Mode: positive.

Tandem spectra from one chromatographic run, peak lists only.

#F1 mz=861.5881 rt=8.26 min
strong (>30%): 861.591
medium (5-30%): 858.599 859.604
weak (<5%): 177.091 199.095 203.140 223.091 227.199 228.119 255.232 256.233 349.208 363.181 415.360 425.334 491.244 515.361 583.320 633.380 677.464 703.501 847.544 857.493 857.551 857.621 858.528 859.341 859.473

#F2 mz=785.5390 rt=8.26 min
strong (>30%): 785.539
medium (5-30%): 781.535 783.539
weak (<5%): 109.102 122.102 127.146 149.094 171.108 208.124 227.130 307.237 311.294 381.285 499.332 527.385 531.366 604.533 624.593 725.593 728.148 781.606 781.969 782.510 782.552 782.606 783.341 783.608 784.039

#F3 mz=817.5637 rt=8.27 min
strong (>30%): 817.565
medium (5-30%): 815.524
weak (<5%): 142.080 167.114 177.132 211.093 213.123 228.196 246.163 307.159 326.795 411.387 489.329 529.334 617.384 654.531 673.471 702.485 798.596 799.536 800.554 813.595 814.441 814.516 814.581 815.435 815.585 815.990

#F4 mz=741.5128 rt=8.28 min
strong (>30%): 741.509
medium (5-30%): 738.506 739.537
weak (<5%): 125.002 132.104 137.148 171.061 195.124 196.147 204.092 213.114 234.110 311.295 382.766 389.229 391.343 395.338 445.272 452.334 510.387 517.293 571.426 583.281 589.392 737.491 737.538 739.441 739.955

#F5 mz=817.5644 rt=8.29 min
strong (>30%): 817.563
medium (5-30%): 815.545
weak (<5%): 157.089 199.167 228.207 244.140 253.210 263.160 310.289 311.306 337.156 368.723 459.359 506.405 517.355 589.385 589.404 617.391 645.420 673.441 733.346 777.136 813.509 813.555 814.011 814.598 814.880 816.046

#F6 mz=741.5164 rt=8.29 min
strong (>30%): 741.511
medium (5-30%): 737.496 738.537 739.531
weak (<5%): 145.123 149.101 167.105 169.092 186.124 199.137 257.248 272.131 294.216 338.236 383.285 398.227 415.336 426.342 431.235 435.332 487.319 571.736 702.499 728.774 734.516 738.496 739.021 739.998

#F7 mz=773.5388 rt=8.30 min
strong (>30%): 773.538
medium (5-30%): 117.091 186.126 771.524 771.552
weak (<5%): 81.032 175.135 184.076 191.109 200.173 215.143 227.199 233.176 235.162 244.167 253.142 273.188 302.207 314.218 429.279 601.387 769.476 769.540 770.492 770.541 770.588 770.653 772.002

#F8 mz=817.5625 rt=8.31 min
strong (>30%): 817.566
medium (5-30%): 815.546
weak (<5%): 89.062 119.083 131.107 169.103 183.120 276.214 311.296 342.278 400.288 481.345 489.224 589.333 629.524 653.522 656.881 676.463 679.436 704.778 715.485 740.885 813.476 813.551 813.608 814.529 814.595 814.657

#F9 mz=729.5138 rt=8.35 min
strong (>30%): 729.511
medium (5-30%): 727.520
weak (<5%): 95.048 101.058 117.089 175.131 209.115 213.164 243.003 281.303 286.186 360.260 401.226 431.305 456.398 464.295 483.382 517.364 557.351 649.433 725.494 725.562 725.969 726.028 726.455 726.539 727.466 727.974

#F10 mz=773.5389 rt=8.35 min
strong (>30%): 773.537
medium (5-30%): 771.539
weak (<5%): 81.032 115.075 117.093 123.118 133.079 157.122 159.115 185.116 186.125 213.105 244.169 273.185 293.221 302.710 360.749 525.290 601.398 629.430 677.436 769.514 769.573 770.505 770.583 770.991 771.607 772.019

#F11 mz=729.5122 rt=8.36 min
strong (>30%): 729.513
weak (<5%): 101.061 155.101 163.152 165.098 199.169 219.110 261.129 262.215 282.202 283.264 305.143 328.117 354.897 390.299 421.344 457.356 503.365 557.351 569.431 675.219 719.505 725.553 725.936 726.512 727.454 727.493 727.531

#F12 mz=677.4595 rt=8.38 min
strong (>30%): 675.478 677.466
medium (5-30%): 121.100 151.074 189.117 211.096 217.190 255.166 261.129 267.153 341.261 345.243 346.743 391.812 417.224 419.255 422.226 425.827 429.342 429.375 489.362 505.352 507.370 637.343 673.476 674.497 674.632 675.528

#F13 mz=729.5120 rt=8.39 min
strong (>30%): 729.513
medium (5-30%): 727.529
weak (<5%): 101.061 117.091 169.087 173.116 175.135 176.132 191.089 200.123 217.101 253.142 273.191 291.225 311.309 322.204 360.251 401.226 415.233 429.317 497.392 529.338 700.142 725.436 725.525 726.521 727.618 727.980

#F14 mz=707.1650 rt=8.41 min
strong (>30%): 703.458 704.485 705.488 707.173
medium (5-30%): 157.126 171.138 199.173 221.151 223.064 227.203 228.204 253.122 255.234 285.010 298.081 299.077 311.291 339.330 345.000 345.240 357.060 359.032 363.317 373.104 407.283 703.523 704.439 704.525

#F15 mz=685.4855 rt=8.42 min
strong (>30%): 685.487
medium (5-30%): 683.503
weak (<5%): 125.101 150.992 167.059 223.066 239.094 283.236 299.062 339.327 340.318 355.073 356.070 359.031 360.035 371.105 372.104 373.104 381.234 429.096 431.087 431.356 571.448 651.501 681.516 682.476 682.536 683.974

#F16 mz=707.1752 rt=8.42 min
strong (>30%): 703.498 703.538 704.491 705.485 707.167
medium (5-30%): 171.132 178.096 192.185 213.130 226.047 227.196 255.234 273.198 309.277 333.172 339.323 371.102 434.080 441.329 445.314 489.338 490.343 536.135 564.132 607.444 701.156 703.695 703.997

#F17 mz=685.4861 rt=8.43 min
strong (>30%): 685.485
medium (5-30%): 683.500
weak (<5%): 152.028 174.077 225.046 255.229 279.155 283.124 285.012 299.067 312.294 322.281 339.331 356.072 363.047 371.044 371.096 429.086 430.261 485.306 513.336 563.396 653.396 654.464 664.470 668.317 682.489 683.949

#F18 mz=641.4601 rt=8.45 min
strong (>30%): 641.460
medium (5-30%): 638.423 639.479
weak (<5%): 95.087 109.069 113.131 119.084 133.087 173.128 192.138 197.202 215.177 216.143 265.201 295.232 308.267 339.332 370.237 371.244 385.295 395.313 395.368 413.324 441.288 595.342 621.440 638.524 639.914

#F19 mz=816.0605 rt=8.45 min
strong (>30%): 816.060
medium (5-30%): 812.455 812.583 813.073 813.585 814.101 814.536
weak (<5%): 101.064 111.076 135.103 157.131 185.043 186.131 192.138 198.121 293.135 319.166 411.122 435.210 487.310 509.357 545.380 575.418 618.403 657.379 783.562 796.678 808.645

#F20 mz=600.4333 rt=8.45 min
strong (>30%): 117.086 214.154 393.353 597.456 598.487
medium (5-30%): 81.030 95.084 125.111 135.116 139.073 159.122 173.133 173.151 185.136 227.198 231.198 234.113 242.085 272.192 287.004 317.161 345.228 369.250 437.241 473.373 481.354 581.444 598.393

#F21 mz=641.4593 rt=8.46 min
strong (>30%): 641.460
medium (5-30%): 638.456 638.511 639.476
weak (<5%): 95.086 117.093 157.154 177.113 211.078 224.156 239.234 267.185 285.288 311.292 331.190 339.326 352.137 387.274 395.366 411.365 463.250 471.324 493.445 623.497 633.475 638.755 639.314 639.928

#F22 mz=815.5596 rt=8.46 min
strong (>30%): 815.562
medium (5-30%): 811.583 812.583 813.564
weak (<5%): 176.162 177.137 195.109 263.156 277.212 293.223 314.205 319.190 335.180 374.266 375.240 385.159 442.384 467.294 483.365 547.406 655.088 729.458 735.454 735.500 795.514 811.534 813.293 813.509

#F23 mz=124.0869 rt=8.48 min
strong (>30%): 124.086
weak (<5%): 106.052

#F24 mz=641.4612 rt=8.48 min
strong (>30%): 641.460
medium (5-30%): 639.422 639.470
weak (<5%): 87.055 117.090 197.058 201.165 225.114 239.238 246.036 339.331 395.386 397.346 399.212 401.352 403.215 411.360 455.369 477.333 528.271 541.219 549.490 569.924 622.468 638.419 638.471 638.520 639.381

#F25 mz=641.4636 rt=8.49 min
strong (>30%): 641.461
medium (5-30%): 213.077 312.272 385.280 623.456 638.446 639.383 639.426 639.482
weak (<5%): 99.085 169.198 171.097 209.118 231.068 255.230 261.707 319.326 330.232 339.314 387.244 389.331 426.219 449.816 456.356 548.322 638.940 639.730 639.949

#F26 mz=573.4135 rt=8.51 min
strong (>30%): 317.171 573.411
medium (5-30%): 89.060 113.098 133.092 173.142 276.259 299.185 318.160 319.183 529.383 570.396 570.456 571.410
weak (<5%): 111.114 131.068 203.126 273.258 280.186 339.324 359.238 382.164 397.315 411.297 429.365 556.455 571.328 571.872

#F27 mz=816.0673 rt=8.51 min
strong (>30%): 813.557 814.559 816.063
medium (5-30%): 205.087 627.548 653.437 781.537 812.522 812.587 813.071
weak (<5%): 165.081 185.115 246.132 295.207 353.261 399.239 435.281 516.345 539.359 590.507 701.468 704.441 705.438 721.394 792.284 801.503 809.317 814.015

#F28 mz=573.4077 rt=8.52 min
strong (>30%): 317.176 573.411
medium (5-30%): 143.018 213.171 227.202 311.290 318.175 319.187 331.236 339.327 393.363 569.503 570.409 570.469 571.406 571.459
weak (<5%): 82.076 113.095 115.083 183.133 231.213 235.203 294.146 296.190 298.242 328.290 377.219 570.723

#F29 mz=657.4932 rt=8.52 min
strong (>30%): 655.471 657.492
medium (5-30%): 113.132 119.084 145.102 160.118 177.102 177.162 194.108 214.155 227.129 311.320 333.169 356.276 357.003 399.211 401.233 411.311 411.358 429.322 455.365 483.384 518.331 654.428 654.476 654.767 655.511 655.943

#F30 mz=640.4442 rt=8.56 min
strong (>30%): 640.447
medium (5-30%): 84.088 85.103 89.063 115.117 121.135 139.077 157.123 195.036 207.105 225.079 227.201 237.151 259.167 291.154 311.294 361.196 395.396 411.368 423.359 536.390 544.372 579.465 637.453 638.395 638.467
weak (<5%): 173.157 455.334

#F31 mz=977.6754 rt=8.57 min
strong (>30%): 977.675
medium (5-30%): 778.552 973.695 974.697 975.640
weak (<5%): 191.180 205.135 229.088 299.043 307.263 309.215 322.182 477.325 480.241 485.714 545.345 565.324 574.905 600.196 622.439 639.454 665.484 825.612 835.393 898.892 962.686 973.613 975.700

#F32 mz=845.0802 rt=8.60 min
strong (>30%): 845.082
medium (5-30%): 131.078 225.157 303.139 389.239 687.494 841.586 842.105 842.569 842.617 843.510
weak (<5%): 295.139 355.285 393.268 419.287 447.204 471.324 476.195 489.292 505.338 545.392 588.371 591.512 679.445 679.494 698.553 809.591 841.113

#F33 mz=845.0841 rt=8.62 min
strong (>30%): 845.080
medium (5-30%): 117.090 501.368 841.610 842.599 843.570
weak (<5%): 105.071 195.102 244.165 267.194 271.189 351.219 447.293 505.322 559.380 587.361 679.460 712.441 730.534 752.957 841.558 841.687 842.519 842.707 843.006 843.055 843.120 843.284

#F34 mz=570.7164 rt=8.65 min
strong (>30%): 383.348 411.363 412.362 413.371 553.335 567.420 568.363 568.449 570.724
medium (5-30%): 111.120 136.077 161.136 166.046 228.083 251.196 265.137 276.238 305.247 354.312 371.162 383.231 384.340 398.364 487.320 566.555 568.029 568.401 568.890

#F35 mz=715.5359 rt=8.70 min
strong (>30%): 715.532
medium (5-30%): 113.094 119.084 129.055 135.118 155.061 219.129 241.156 255.259 289.212 311.317 344.185 409.333 427.321 429.177 433.237 677.525 711.548 712.553 713.508 713.560 713.992
weak (<5%): 95.069 365.162 460.267 568.557 611.443 712.470

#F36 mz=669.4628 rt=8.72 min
strong (>30%): 667.514 669.465
medium (5-30%): 115.110 185.139 191.142 200.100 201.090 225.037 233.193 249.085 255.165 275.723 295.152 309.147 317.209 339.261 396.299 401.236 411.358 417.224 418.235 452.718 500.381 633.446 665.898 666.438 667.327 667.446

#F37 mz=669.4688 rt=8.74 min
strong (>30%): 669.464
medium (5-30%): 124.053 143.112 169.077 173.095 179.077 190.978 195.125 214.188 241.176 255.122 264.283 281.138 284.177 337.741 343.234 393.355 417.241 429.371 471.346 666.483 667.512 667.555
weak (<5%): 211.095 224.149 267.178 649.536 667.152

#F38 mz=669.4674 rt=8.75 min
strong (>30%): 669.466
medium (5-30%): 115.050 666.426 667.442 667.505
weak (<5%): 101.073 115.112 161.136 167.096 180.918 197.080 214.156 243.114 351.267 378.231 413.190 423.363 429.335 444.310 499.365 534.475 596.084 631.429 650.482 658.988 666.513 666.983 667.047

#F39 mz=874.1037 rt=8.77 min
strong (>30%): 874.105
medium (5-30%): 151.145 209.064 436.378 465.223 770.509 792.572 836.775 870.583 870.650 871.121 871.613 872.106 872.595
weak (<5%): 124.086 159.114 241.145 307.180 329.281 349.195 378.174 411.374 562.400 705.534 709.470 729.009 832.590 851.576

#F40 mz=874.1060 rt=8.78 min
strong (>30%): 871.616 874.104
medium (5-30%): 255.152 297.705 308.227 353.158 357.253 384.193 474.245 505.245 576.380 677.441 706.526 767.942
weak (<5%): 83.044 214.138 263.157 331.147 352.213 396.357 481.268 505.370 526.409 554.379 690.437 815.587 871.117 871.421

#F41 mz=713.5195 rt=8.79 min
strong (>30%): 713.516
weak (<5%): 112.044 133.080 137.091 155.178 167.139 187.141 209.082 228.203 249.152 261.171 298.108 303.156 337.276 378.189 386.158 506.341 513.335 667.589 695.389 709.529 710.031 710.088 710.501 710.984 711.463 711.541 711.985

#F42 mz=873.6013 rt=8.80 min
strong (>30%): 873.605
medium (5-30%): 869.616 870.648 871.551 871.613 872.092
weak (<5%): 89.060 127.081 145.112 158.129 195.087 202.169 250.221 253.122 266.021 460.275 605.495 620.395 703.912 707.502 718.069 787.046 794.530 796.560 861.600 865.522 870.611 871.138

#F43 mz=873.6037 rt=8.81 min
strong (>30%): 873.606
medium (5-30%): 605.429 871.151 871.621
weak (<5%): 289.164 310.835 353.257 371.184 420.214 607.451 675.589 705.521 707.029 713.505 730.489 743.505 779.694 784.563 813.067 836.811 839.427 852.575 860.646 862.611 869.616 869.663 869.705 871.097

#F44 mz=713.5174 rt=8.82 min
strong (>30%): 713.518
weak (<5%): 107.089 206.919 265.141 513.340 514.356 709.516 710.472 710.539 711.461 711.536

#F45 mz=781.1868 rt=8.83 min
strong (>30%): 781.191
medium (5-30%): 101.105 117.091 151.074 155.118 166.095 223.067 252.127 286.013 286.032 301.163 314.158 337.280 343.003 355.062 371.050 371.098 372.114 388.369 426.382 447.124 457.318 549.358 616.399 757.549 777.546 778.542 779.561

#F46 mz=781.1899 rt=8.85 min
strong (>30%): 777.589 779.576 781.186
medium (5-30%): 89.061 117.088 137.111 195.796 205.123 207.092 223.061 225.063 277.149 289.178 355.075 356.083 371.102 372.096 506.109 561.385 625.484 719.513 777.480 777.534 778.532 778.583 779.373 779.468 779.528

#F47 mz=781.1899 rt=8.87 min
strong (>30%): 779.564 781.192
medium (5-30%): 83.091 143.106 194.991 215.153 223.061 225.042 227.156 293.209 300.064 329.176 337.238 359.073 371.096 372.113 437.797 443.105 499.319 611.456 698.990 777.463 777.539 777.585 778.044 778.481 779.486 779.618

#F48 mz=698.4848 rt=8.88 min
strong (>30%): 695.522 698.486
medium (5-30%): 81.065 89.060 99.082 101.096 117.092 177.079 190.901 195.129 206.094 246.184 255.249 362.937 399.275 407.353 425.331 426.272 431.300 463.250 513.365 564.496 565.302 644.485 662.904 688.870 695.598 696.593

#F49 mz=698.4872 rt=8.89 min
strong (>30%): 696.519 698.487
medium (5-30%): 85.065 174.054 185.081 191.893 192.127 243.172 272.201 281.301 304.975 317.381 343.241 358.815 359.260 363.187 371.344 387.244 401.240 415.214 417.232 423.358 581.439 633.471 689.383 695.419 695.467 695.538

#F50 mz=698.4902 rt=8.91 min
strong (>30%): 698.488
medium (5-30%): 115.111 135.120 695.504 696.445 696.515
weak (<5%): 86.070 124.089 133.084 183.120 185.137 192.075 253.103 255.175 279.169 282.282 299.269 323.210 383.250 389.067 399.119 414.306 483.136 483.355 545.340 546.333 583.432 696.143

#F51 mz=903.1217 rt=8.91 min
strong (>30%): 899.646 900.612 901.616 903.130
medium (5-30%): 135.080 261.144 275.048 284.258 337.138 343.162 360.785 403.934 425.037 435.221 564.641 621.429 645.505 688.602 728.489 815.530 892.590 898.609 898.678 899.094 900.182 900.661 901.126 901.460
